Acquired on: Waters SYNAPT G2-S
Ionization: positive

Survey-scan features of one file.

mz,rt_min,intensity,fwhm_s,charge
332.359,11.30,3.7e4,10,1
279.254,11.30,9.5e3,92,-
400.375,11.30,7.6e3,8,-
322.207,11.30,3.1e3,6,-
263.258,11.30,2.2e3,102,-
245.246,11.30,2.0e3,31,-
330.280,11.30,1.8e3,72,-
227.219,11.34,4.2e3,16,-
416.170,11.34,2.0e3,49,-
251.184,11.37,3.1e3,8,-
284.355,11.40,1.3e4,8,-
372.377,11.40,1.1e4,8,-
149.035,11.40,6.4e3,10,-
335.225,11.40,2.7e3,87,-
270.124,11.40,2.1e3,53,-
241.197,11.44,4.6e3,8,-
329.277,11.50,5.5e3,78,-
315.219,11.50,3.0e3,18,-
542.435,11.50,1.8e3,8,-
327.104,11.53,9.7e4,10,1
397.195,11.53,4.2e4,90,1
200.217,11.53,1.2e4,10,-
255.107,11.53,6.6e3,78,-
199.185,11.53,4.6e3,10,-
158.109,11.53,4.5e3,155,-
299.243,11.53,1.9e3,10,-
346.341,11.53,1.7e3,24,-
376.213,11.56,4.1e3,72,-
416.406,11.56,3.0e3,8,-
430.136,11.56,2.3e3,111,-
790.651,11.60,7.0e3,12,1
241.109,11.60,3.2e3,43,-
392.238,11.60,3.0e3,55,-
168.032,11.60,2.2e3,53,-
358.394,11.60,1.9e3,6,-
413.170,11.63,3.1e4,85,1
437.348,11.63,1.8e4,8,-
236.074,11.63,5.2e3,57,-
255.086,11.63,4.5e3,55,-
313.099,11.63,1.8e3,33,-
285.117,11.63,1.8e3,25,-
227.073,11.63,1.7e3,62,-
375.211,11.67,1.2e4,80,-
373.216,11.67,6.7e3,49,-
213.057,11.67,3.2e3,59,-
121.023,11.67,2.7e3,45,-
389.227,11.67,2.3e3,53,-
440.393,11.67,1.7e3,23,-
372.218,11.72,1.7e4,51,-
235.188,11.72,1.3e4,8,-
340.189,11.72,1.0e4,59,-
98.992,11.72,1.0e4,10,-
211.126,11.72,8.8e3,10,-
267.193,11.72,8.8e3,10,-
631.443,11.72,6.9e3,10,2
653.456,11.72,3.6e3,10,-
253.236,11.72,2.3e3,37,-
297.136,11.72,2.0e3,43,-
312.039,11.72,1.9e3,53,-
193.065,11.72,1.7e3,55,-
357.199,11.76,2.0e5,76,1
179.048,11.76,2.2e4,55,1
195.045,11.76,1.7e4,59,1
161.109,11.76,1.5e4,6,-
587.413,11.76,1.5e4,10,2
249.205,11.76,1.3e4,10,-
153.015,11.76,1.2e4,92,-
609.428,11.76,1.1e4,10,2
137.019,11.76,1.1e4,55,-
135.003,11.76,6.9e3,57,-
374.225,11.76,5.0e3,45,-
133.075,11.76,5.0e3,10,-
119.095,11.76,4.6e3,90,-
360.391,11.76,4.2e3,12,-
177.141,11.76,2.7e3,10,-
431.134,11.76,2.5e3,53,-
578.899,11.76,1.9e3,10,-
543.384,11.79,2.9e4,8,2
565.398,11.79,2.3e4,12,2
430.424,11.79,1.6e4,10,-
167.032,11.79,1.4e4,74,-
275.132,11.79,1.3e4,8,1
385.196,11.79,1.0e4,55,1
241.235,11.79,7.0e3,12,1
534.870,11.79,6.7e3,8,2
151.036,11.79,6.4e3,51,-
1068.736,11.79,5.9e3,8,1
209.170,11.79,4.4e3,8,-
556.884,11.79,3.4e3,8,2
214.234,11.79,2.6e3,8,-
209.062,11.79,2.4e3,47,-
553.850,11.79,2.0e3,8,-
357.276,11.79,1.8e3,41,-
149.020,11.79,1.8e3,55,-
371.216,11.83,5.5e4,49,-
239.111,11.83,4.2e4,70,1
521.369,11.83,4.0e4,10,2
339.187,11.83,3.4e4,57,-
499.354,11.83,3.4e4,10,2
1024.707,11.83,1.4e4,10,1
237.095,11.83,1.4e4,57,1
251.112,11.83,1.3e4,53,1
490.839,11.83,9.5e3,10,2
468.825,11.83,8.2e3,10,-
920.631,11.83,7.9e3,10,-
253.127,11.83,7.6e3,45,1
269.123,11.83,7.6e3,57,-
512.855,11.83,7.2e3,12,2
446.811,11.83,5.9e3,10,-
457.328,11.83,5.8e3,14,-
220.078,11.83,4.6e3,55,-
360.200,11.83,4.3e3,70,-
283.102,11.83,4.2e3,14,-
197.060,11.83,4.0e3,59,-
1001.608,11.83,4.0e3,10,-
964.663,11.83,3.7e3,10,-
135.040,11.83,1.7e3,43,-
936.646,11.86,5.5e4,10,1
980.676,11.86,2.8e4,10,1
477.339,11.86,2.4e4,12,2
832.572,11.86,1.9e4,10,1
105.078,11.86,1.6e4,12,-
876.603,11.86,1.5e4,10,1
788.542,11.86,1.0e4,12,1
455.325,11.86,8.4e3,10,2
957.576,11.86,5.9e3,10,1
221.099,11.86,4.8e3,45,-
119.007,11.86,4.7e3,45,-
341.186,11.86,3.9e3,53,-
479.816,11.86,3.2e3,12,-
282.302,11.86,3.1e3,16,-
919.619,11.86,2.3e3,10,-
848.586,11.92,1.4e5,10,1
892.616,11.92,8.5e4,10,1
355.253,11.92,1.5e4,8,-
869.517,11.92,1.1e4,10,-
831.556,11.92,7.0e3,10,-
913.548,11.92,6.7e3,10,-
453.821,11.92,3.1e3,25,-
897.573,11.92,2.9e3,10,-
744.513,11.92,2.7e3,10,-
556.321,11.92,2.7e3,20,-
400.411,11.92,2.5e3,8,-
804.556,11.95,1.0e5,10,1
365.166,11.95,3.5e4,12,1
163.088,11.95,2.2e4,10,1
381.141,11.95,2.0e4,12,1
105.041,11.95,1.2e4,12,-
825.487,11.95,7.2e3,6,-
787.527,11.95,5.5e3,6,-
325.238,11.95,4.7e3,148,-
118.074,11.95,4.1e3,14,-
848.701,11.95,3.1e3,10,-
760.526,11.99,3.2e4,8,1
716.496,11.99,8.9e3,8,1
203.123,11.99,2.7e3,12,-
528.453,11.99,2.7e3,14,-
572.483,11.99,2.3e3,10,-
399.283,12.02,3.3e5,6,1
421.267,12.02,5.5e4,6,1
299.186,12.02,5.0e4,8,-
437.242,12.02,4.7e4,6,1
395.238,12.02,1.5e4,12,1
199.089,12.02,9.8e3,10,-
672.466,12.02,6.7e3,8,1
467.265,12.02,3.5e3,14,-
498.439,12.02,3.5e3,12,-
484.423,12.02,1.9e3,32,-
576.457,12.02,1.9e3,10,-
490.252,12.02,1.7e3,10,-
335.152,12.06,1.4e5,10,1
351.128,12.06,9.7e4,10,1
91.061,12.06,1.5e4,10,-
205.102,12.06,1.0e4,8,1
488.397,12.06,8.7e3,8,1
427.340,12.06,6.8e3,8,-
163.052,12.06,6.6e3,8,-
628.435,12.06,4.4e3,12,1
584.405,12.06,3.3e3,10,-
379.335,12.06,1.9e3,8,-
383.310,12.09,9.3e3,8,-
313.260,12.09,7.7e3,10,-
405.293,12.09,7.2e3,10,-
269.231,12.09,6.7e3,10,-
271.175,12.09,6.6e3,8,-
377.239,12.09,6.0e3,14,-
361.264,12.09,5.3e3,8,-
400.338,12.09,4.8e3,10,-
329.235,12.09,4.2e3,10,-
227.146,12.09,3.7e3,8,-
163.073,12.09,2.9e3,82,-
151.109,12.09,2.7e3,12,-
540.375,12.09,2.5e3,10,-
317.236,12.09,1.9e3,16,-
251.148,12.15,4.2e3,70,1
133.060,12.18,4.3e3,62,-
149.056,12.18,3.6e3,84,-
209.098,12.18,2.2e3,53,-
177.178,12.18,1.7e3,10,-
149.035,12.22,5.4e4,8,1
301.165,12.22,5.3e4,8,1
317.140,12.22,1.1e4,8,-
121.037,12.22,5.2e3,8,-
357.329,12.22,3.2e3,78,-
273.207,12.25,2.3e4,8,1
255.195,12.25,4.0e3,8,-
174.090,12.25,1.9e3,47,-
508.426,12.28,1.3e4,21,1
255.252,12.28,4.2e3,35,1
746.587,12.32,1.9e4,8,-
356.326,12.32,1.1e4,94,-
502.388,12.32,3.2e3,10,-
329.313,12.32,2.1e3,43,1
702.557,12.37,4.5e4,8,1
898.684,12.37,4.8e3,8,-
480.374,12.37,3.0e3,12,-
235.224,12.37,1.7e3,33,-
614.497,12.41,3.2e4,6,1
575.149,12.41,2.7e4,10,1
592.177,12.41,1.9e4,12,1
854.653,12.41,1.4e4,10,1
556.487,12.41,5.3e3,14,1
597.132,12.41,3.6e3,6,-
427.830,12.41,3.4e3,6,-
613.108,12.41,3.3e3,8,-
449.845,12.41,3.3e3,10,2
458.358,12.41,2.8e3,12,2
728.504,12.41,2.6e3,8,-
436.343,12.41,1.9e3,8,-
570.467,12.44,3.4e4,6,1
810.624,12.44,3.0e4,8,1
369.155,12.44,7.7e3,8,-
591.400,12.44,3.3e3,6,-
766.594,12.48,4.5e4,8,1
526.438,12.48,2.2e4,8,1
787.524,12.48,2.9e3,8,-
247.262,12.48,2.8e3,71,-
353.295,12.48,2.6e3,6,-
547.370,12.48,2.6e3,6,-
834.682,12.48,2.1e3,16,-
531.394,12.48,2.0e3,6,-
297.241,12.48,1.8e3,82,-
630.529,12.48,1.8e3,12,1
722.564,12.51,2.7e4,10,1
678.534,12.51,1.9e4,10,1
227.219,12.51,1.2e4,12,1
482.407,12.51,8.5e3,10,1
284.289,12.51,4.2e3,63,-
586.501,12.51,2.7e3,6,-
438.380,12.51,2.5e3,8,-
267.290,12.51,2.5e3,92,1
382.269,12.51,2.3e3,39,1
661.465,12.51,1.7e3,10,-
634.504,12.55,2.1e4,10,1
370.343,12.55,5.9e3,53,1
265.274,12.55,5.1e3,67,-
595.420,12.55,3.9e3,12,-
790.653,12.55,3.8e3,18,1
542.470,12.55,3.8e3,12,1
269.269,12.55,3.4e3,16,-
498.439,12.55,3.3e3,10,-
291.254,12.55,2.8e3,21,-
237.240,12.55,2.2e3,67,-
109.110,12.55,1.8e3,45,-
454.410,12.55,1.7e3,14,-
546.444,12.60,2.1e4,12,1
590.474,12.60,1.6e4,10,1
228.250,12.60,9.2e3,19,-
283.247,12.60,8.8e3,10,1
327.277,12.60,4.8e3,10,-
305.293,12.60,3.7e3,14,-
349.322,12.60,2.8e3,14,-
746.621,12.60,2.8e3,21,1
343.253,12.60,2.8e3,12,-
393.353,12.60,2.8e3,10,-
329.236,12.60,2.1e3,10,-
573.402,12.60,1.8e3,8,-
499.413,12.60,1.7e3,21,-
502.414,12.64,1.6e4,10,1
458.385,12.64,7.9e3,12,1
441.356,12.64,5.4e3,10,1
485.387,12.64,4.5e3,10,1
419.311,12.64,3.8e3,10,-
551.392,12.64,3.5e3,14,-
479.315,12.64,2.1e3,14,-
708.621,12.64,2.1e3,33,-
414.354,12.64,1.9e3,8,-
315.202,12.64,1.9e3,12,-
435.287,12.64,1.8e3,8,-
331.251,12.67,9.1e3,8,-
397.327,12.67,4.5e3,8,-
375.281,12.67,3.2e3,8,-
952.657,12.67,3.0e3,10,-
255.231,12.67,2.8e3,12,1
227.146,12.67,2.4e3,12,-
273.243,12.67,2.3e3,26,-
391.256,12.67,2.3e3,8,-
271.176,12.67,2.1e3,15,-
183.116,12.67,1.9e3,6,-
550.476,12.71,3.5e4,25,1
414.463,12.71,3.2e3,10,-
572.461,12.71,2.5e3,23,-
823.383,12.71,2.2e3,53,-
573.457,12.71,1.7e3,17,-
614.534,12.74,8.3e3,12,1
305.270,12.74,4.5e3,65,1
864.597,12.74,3.8e3,10,-
848.701,12.74,2.3e3,14,1
780.611,12.74,2.0e3,16,-
309.229,12.80,1.5e4,8,-
732.508,12.80,7.5e3,8,-
804.670,12.80,5.1e3,18,1
736.582,12.80,3.8e3,16,-
638.661,12.80,2.4e3,26,1
644.447,12.83,8.8e3,6,1
692.551,12.83,3.1e3,17,1
702.588,12.83,1.9e3,12,1
760.640,12.87,8.2e3,16,1
600.417,12.87,5.1e3,8,-
776.635,12.90,4.8e3,8,1
275.258,12.90,1.9e3,14,-
99.520,12.90,1.7e3,51,-
283.286,12.94,1.8e4,69,-
297.264,12.94,1.2e4,12,-
732.607,12.94,8.6e3,10,1
716.610,12.94,8.4e3,18,1
341.294,12.94,4.9e3,10,-
141.994,12.94,3.7e3,88,-
313.239,12.94,3.4e3,14,1
415.355,12.94,2.3e3,12,-
124.974,12.94,2.3e3,51,-
115.973,12.94,2.0e3,49,-
251.067,12.97,2.9e4,8,-
688.577,12.97,9.2e3,10,1
105.962,12.97,2.3e3,106,-
281.074,12.97,2.1e3,79,-
600.516,13.03,1.3e4,8,-
644.546,13.03,5.8e3,10,-
665.571,13.03,3.4e3,28,-
581.474,13.03,3.0e3,49,-
429.124,13.03,1.9e3,49,-
556.487,13.06,1.7e4,10,1
672.581,13.06,1.6e4,12,1
139.999,13.06,9.3e3,90,-
288.243,13.06,2.3e3,20,-
541.465,13.06,2.1e3,43,-
512.457,13.10,2.2e4,8,1
495.429,13.10,3.0e3,14,-
489.359,13.10,2.8e3,10,-
526.473,13.10,2.7e3,34,-
363.340,13.13,6.0e4,10,1
407.370,13.13,2.9e4,8,1
468.427,13.13,2.1e4,8,1
424.397,13.13,1.7e4,8,1
451.399,13.13,9.3e3,8,-
429.353,13.13,8.6e3,8,-
133.096,13.13,4.3e3,12,-
445.328,13.13,3.9e3,10,-
195.138,13.13,3.7e3,8,-
380.368,13.13,3.4e3,6,-
177.127,13.13,2.4e3,16,-
818.688,13.13,1.9e3,23,1
319.310,13.17,1.9e4,10,-
341.294,13.17,1.7e4,10,-
385.324,13.17,1.2e4,10,1
98.969,13.17,1.2e4,92,-
151.109,13.17,1.2e4,14,-
357.269,13.17,9.9e3,10,1
580.471,13.17,5.7e3,49,-
401.298,13.17,5.4e3,10,-
774.657,13.17,4.9e3,19,1
100.964,13.17,4.8e3,85,-
89.066,13.17,3.2e3,10,-
144.993,13.17,2.8e3,122,-
570.468,13.17,2.4e3,28,-
663.508,13.20,2.7e3,63,-
99.976,13.20,2.6e3,67,-
143.970,13.26,2.7e3,83,-
482.444,13.26,2.4e3,46,1
269.121,13.29,1.9e5,12,1
241.088,13.29,6.7e3,8,-
213.054,13.29,2.7e3,6,-
184.049,13.29,2.3e3,8,-
368.289,13.33,1.4e4,51,1
622.522,13.33,1.1e4,57,1
686.598,13.33,7.2e3,17,1
377.357,13.33,3.2e3,29,1
884.741,13.33,2.5e3,17,1
519.375,13.33,1.8e3,12,1
286.243,13.36,3.2e4,67,1
328.293,13.36,2.4e4,61,1
536.297,13.36,1.2e4,98,-
664.573,13.36,9.2e3,90,1
117.082,13.36,5.1e3,59,-
415.191,13.36,4.0e3,90,-
304.255,13.36,3.7e3,74,-
612.607,13.36,1.9e3,12,-
730.627,13.40,1.2e4,21,1
346.305,13.40,2.5e3,45,1
311.281,13.46,1.7e4,14,1
